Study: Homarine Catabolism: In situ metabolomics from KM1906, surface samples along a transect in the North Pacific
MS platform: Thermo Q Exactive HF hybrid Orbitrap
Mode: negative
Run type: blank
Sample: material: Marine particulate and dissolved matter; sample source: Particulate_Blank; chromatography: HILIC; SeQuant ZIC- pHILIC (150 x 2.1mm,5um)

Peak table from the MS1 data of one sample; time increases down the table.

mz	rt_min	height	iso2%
192.976	20.46	5.4e4	-
258.921	20.51	6.3e4	-
238.892	20.52	7.3e4	-
283.630	20.52	4.7e4	-
172.062	20.54	1.9e5	-
230.105	20.54	6.8e4	-
238.949	20.54	6.4e4	-
116.949	20.54	5.4e4	-
169.051	20.54	5.2e4	-
94.040	20.54	5.1e4	-
61.001	20.55	1.9e5	-
144.056	20.55	1.7e5	-
212.235	20.55	9.7e4	-
135.019	20.55	8.6e4	-
183.956	20.55	7.2e4	-
207.948	20.55	6.7e4	-
180.077	20.55	5.2e4	-
142.040	20.57	6.2e4	-
117.928	20.57	5.1e4	-
93.017	20.58	4.2e4	-
195.947	20.60	6.9e4	-
143.070	20.60	6.2e4	-
186.933	20.61	5.1e4	-
61.017	20.63	2.3e5	-
211.912	20.63	1.5e5	-
61.017	20.63	1.4e5	-
191.093	20.63	1.1e5	-
200.057	20.63	9.3e4	-
84.027	20.63	8.4e4	-
141.030	20.63	6.8e4	-
158.046	20.63	6.7e4	-
212.240	20.63	6.3e4	-
220.938	20.63	6.0e4	-
159.030	20.63	5.9e4	-
218.068	20.63	5.7e4	-
122.071	20.63	5.4e4	-
112.998	20.63	5.4e4	-
114.985	20.63	5.4e4	-
126.019	20.63	5.1e4	-
119.035	20.63	4.2e4	-
